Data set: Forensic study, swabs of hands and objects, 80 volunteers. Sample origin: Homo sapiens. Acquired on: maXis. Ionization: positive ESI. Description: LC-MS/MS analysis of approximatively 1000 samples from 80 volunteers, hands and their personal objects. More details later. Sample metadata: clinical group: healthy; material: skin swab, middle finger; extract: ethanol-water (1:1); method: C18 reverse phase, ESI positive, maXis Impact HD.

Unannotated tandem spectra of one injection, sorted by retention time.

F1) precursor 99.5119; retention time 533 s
mz: [98.0108, 99.5159]
intensity: [0.812, 1.000]

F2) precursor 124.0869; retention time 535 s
mz: [105.9570, 124.0873]
intensity: [0.053, 1.000]

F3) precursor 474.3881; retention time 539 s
mz: [95.0849, 99.1140, 118.0472, 121.0230, 123.1155, 140.0633, 171.1366, 217.1130, 308.3061, 327.2664, 384.3474, 456.7927, 471.3777, 471.9524]
intensity: [0.564, 0.614, 0.574, 0.584, 0.624, 0.564, 0.564, 0.594, 0.792, 0.723, 0.634, 0.564, 1.000, 0.604]

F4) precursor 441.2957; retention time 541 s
mz: [120.0926, 123.1132, 133.1035, 172.1812, 174.8127, 201.1720, 216.1883, 216.2087, 226.2170, 227.2195, 244.2339, 439.3739, 439.5260, 441.2948]
intensity: [0.102, 0.087, 0.084, 0.099, 0.080, 0.086, 0.079, 0.082, 0.556, 0.157, 0.120, 1.000, 0.080, 0.865]

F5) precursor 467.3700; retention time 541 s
mz: [83.0856, 271.1095, 299.3354, 342.2723, 409.2435, 414.8766, 421.3641, 424.4260, 427.1989, 429.3635, 442.8376, 449.4718, 460.7991, 463.5128]
intensity: [0.779, 0.716, 0.695, 0.674, 0.631, 0.716, 0.695, 0.674, 0.716, 1.000, 0.631, 0.684, 0.642, 0.631]

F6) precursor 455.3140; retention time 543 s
mz: [97.0704, 138.0801, 175.0258, 179.0673, 201.1178, 226.2189, 257.3072, 393.3515, 395.2858, 410.2457, 435.3899, 452.5540, 453.3835, 453.5239]
intensity: [0.769, 0.743, 0.743, 0.743, 0.923, 0.859, 0.795, 0.718, 0.833, 0.692, 0.731, 0.743, 1.000, 0.884]

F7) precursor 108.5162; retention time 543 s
mz: [76.5028, 93.0567, 99.5122]
intensity: [0.058, 0.466, 1.000]

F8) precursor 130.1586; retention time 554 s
mz: [109.0133, 130.1595]
intensity: [0.077, 1.000]

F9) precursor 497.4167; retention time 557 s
mz: [111.1155, 161.0242, 200.9807, 226.2167, 227.2374, 258.2203, 264.2509, 332.1615, 332.7704, 430.3446, 454.3705, 494.3790, 495.4066, 497.4149]
intensity: [0.041, 0.051, 0.041, 0.058, 0.045, 0.045, 0.046, 0.045, 0.041, 0.041, 0.048, 0.048, 0.097, 1.000]

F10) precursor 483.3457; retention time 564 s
mz: [207.1398, 210.1260, 226.2161, 227.2131, 244.2358, 308.2904, 309.2959, 312.3231, 315.1258, 326.3053, 464.3315, 481.1223, 481.3672, 483.3486]
intensity: [0.103, 0.101, 0.713, 0.213, 0.131, 0.229, 0.269, 0.092, 0.110, 0.152, 0.094, 0.092, 0.119, 1.000]

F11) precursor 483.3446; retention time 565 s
mz: [198.1755, 226.2183, 227.2201, 244.2252, 272.2639, 274.7065, 308.3029, 309.2941, 311.2914, 315.1687, 480.5616, 481.3582, 481.4340, 483.3475]
intensity: [0.173, 0.888, 0.479, 0.427, 0.128, 0.155, 0.189, 0.198, 0.142, 0.137, 0.144, 0.130, 0.184, 1.000]

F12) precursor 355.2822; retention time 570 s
mz: [123.1113, 127.1112, 150.0920, 155.1409, 218.9479, 225.0522, 251.8616, 282.2728, 294.1855, 311.2245, 331.1804, 339.2236, 353.3577, 355.2839]
intensity: [0.197, 0.205, 0.292, 0.205, 0.258, 0.205, 0.201, 0.258, 0.245, 0.245, 0.205, 0.275, 0.280, 1.000]

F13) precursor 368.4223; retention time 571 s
mz: [92.0584, 123.0405, 126.8646, 191.0042, 209.0350, 247.0357, 296.2927, 307.1554, 314.8961, 323.3047, 364.9109, 366.1511, 366.2965, 368.4232]
intensity: [0.106, 0.116, 0.120, 0.116, 0.126, 0.110, 0.110, 0.118, 0.129, 0.104, 0.108, 0.143, 0.102, 1.000]

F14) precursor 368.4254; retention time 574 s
mz: [114.1323, 152.1056, 177.0015, 188.9989, 193.0486, 231.0360, 233.2188, 234.8914, 243.0531, 307.0952, 326.7208, 344.1773, 366.1371, 368.4246]
intensity: [0.087, 0.109, 0.088, 0.087, 0.076, 0.090, 0.104, 0.093, 0.087, 0.081, 0.096, 0.081, 0.095, 1.000]

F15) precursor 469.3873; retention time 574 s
mz: [81.0671, 152.9969, 181.0550, 226.2156, 227.2210, 227.2556, 244.2268, 244.2620, 245.2265, 451.3674, 466.5304, 467.4057, 467.4685, 467.5391]
intensity: [0.123, 0.128, 0.143, 1.000, 0.458, 0.157, 0.759, 0.139, 0.260, 0.173, 0.601, 0.137, 0.134, 0.383]

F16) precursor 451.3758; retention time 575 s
mz: [99.0845, 111.1113, 158.9649, 173.0408, 262.2770, 270.7829, 375.1748, 380.3987, 385.3151, 449.2034, 449.3491, 449.3800, 449.4095, 451.3748]
intensity: [0.302, 0.326, 0.269, 0.240, 0.236, 0.198, 0.306, 0.252, 0.194, 0.302, 0.236, 0.207, 0.248, 1.000]

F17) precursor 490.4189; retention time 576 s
mz: [95.0822, 130.0569, 158.9643, 193.1555, 216.9251, 226.9520, 237.1013, 307.1825, 407.9408, 433.1021, 434.2488, 447.3116, 467.5093, 490.4175]
intensity: [0.113, 0.074, 0.141, 0.093, 0.076, 0.076, 0.083, 0.095, 0.092, 0.092, 0.092, 0.076, 0.101, 1.000]

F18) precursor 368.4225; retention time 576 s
mz: [82.9442, 91.9781, 158.9593, 197.1236, 205.1839, 207.0990, 207.1533, 239.1228, 253.9598, 310.9989, 320.8637, 325.3195, 333.7272, 368.4219]
intensity: [0.110, 0.097, 0.106, 0.122, 0.099, 0.122, 0.112, 0.108, 0.122, 0.116, 0.228, 0.104, 0.112, 1.000]

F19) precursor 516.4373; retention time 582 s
mz: [86.0988, 128.1465, 166.0909, 175.1102, 226.2168, 242.9321, 247.8866, 310.9119, 325.1558, 352.2115, 482.4314, 497.4087, 514.3311, 516.4318]
intensity: [0.310, 0.374, 0.380, 0.241, 0.246, 0.273, 0.267, 0.337, 0.326, 0.315, 0.246, 0.305, 0.262, 1.000]

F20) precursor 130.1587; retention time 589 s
mz: [98.9617, 100.0106, 111.0220, 112.1130, 114.8766, 120.9438, 130.1570]
intensity: [0.091, 0.118, 0.155, 0.081, 0.053, 0.073, 1.000]

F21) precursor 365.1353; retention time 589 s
mz: [123.0362, 158.9706, 190.9796, 222.8892, 226.9482, 229.0268, 235.0099, 285.2495, 291.1938, 296.8661, 320.8149, 348.3085, 363.2066, 365.1380]
intensity: [0.163, 0.203, 0.147, 0.177, 0.243, 0.190, 0.180, 0.173, 0.150, 0.180, 0.137, 0.190, 0.190, 1.000]

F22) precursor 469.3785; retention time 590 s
mz: [120.9808, 128.9508, 172.1107, 193.2414, 214.2402, 233.0814, 286.0331, 287.1629, 466.5298, 467.2245, 467.3577, 467.4670, 467.5375, 469.3826]
intensity: [0.213, 0.188, 0.188, 0.259, 0.184, 0.216, 0.220, 0.174, 1.000, 0.170, 0.184, 0.266, 0.603, 0.738]

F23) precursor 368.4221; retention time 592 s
mz: [110.1056, 125.1309, 133.1770, 147.1161, 163.1525, 167.1504, 198.1778, 201.1609, 210.0393, 243.2014, 268.1557, 298.3185, 324.1776, 368.4247]
intensity: [0.076, 0.059, 0.102, 0.072, 0.091, 0.072, 0.072, 0.085, 0.061, 0.066, 0.061, 0.062, 0.083, 1.000]

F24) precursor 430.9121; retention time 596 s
mz: [126.0374, 158.9625, 159.9720, 202.0299, 226.9510, 227.0091, 227.9588, 244.9526, 294.9402, 353.0466, 362.9354, 373.3086, 385.1931, 429.3197]
intensity: [0.129, 0.311, 0.109, 0.104, 1.000, 0.146, 0.121, 0.127, 0.155, 0.129, 0.188, 0.111, 0.121, 0.142]

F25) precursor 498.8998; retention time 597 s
mz: [84.0889, 90.9765, 95.1121, 158.9628, 175.1389, 184.8782, 226.9518, 227.9501, 228.9454, 294.9381, 296.9467, 362.9267, 430.9042, 492.6843]
intensity: [0.102, 0.142, 0.101, 0.264, 0.123, 0.105, 1.000, 0.110, 0.110, 0.117, 0.105, 0.158, 0.139, 0.105]

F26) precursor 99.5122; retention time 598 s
mz: [77.9984, 79.0023, 79.0235, 87.0059, 88.0065, 88.0240, 89.0021, 90.9499, 91.0276, 91.9517, 96.0078, 97.0104, 97.0294, 97.9558]
intensity: [0.258, 0.361, 0.288, 0.669, 1.000, 0.288, 0.240, 0.451, 0.301, 0.258, 0.580, 0.700, 0.506, 0.296]

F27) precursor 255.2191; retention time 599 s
mz: [95.0870, 154.1570, 184.9892, 191.0209, 195.9455, 197.2192, 203.1338, 204.9332, 213.9439, 214.9194, 222.9335, 231.9694, 250.9663, 255.2181]
intensity: [0.371, 0.376, 0.333, 0.371, 0.306, 0.323, 0.312, 0.344, 0.323, 0.500, 0.333, 0.312, 0.317, 1.000]

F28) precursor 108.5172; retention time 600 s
mz: [77.9996, 80.9990, 82.9916, 85.9310, 86.0010, 87.0056, 89.0115, 96.0097, 98.0131, 99.0113, 99.1043, 100.0584, 100.0922, 106.1086]
intensity: [0.453, 0.107, 0.179, 0.188, 0.265, 0.603, 0.389, 0.603, 1.000, 0.312, 0.068, 0.132, 0.094, 0.154]

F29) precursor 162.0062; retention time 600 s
mz: [84.9588, 92.9686, 96.9707, 97.9716, 98.9697, 102.1090, 115.9624, 120.9549, 126.9710, 126.9947, 130.9430, 143.9936, 144.9997, 159.9671]
intensity: [0.774, 0.430, 0.472, 0.458, 0.507, 0.366, 0.634, 0.408, 0.387, 0.423, 0.430, 1.000, 0.373, 0.986]
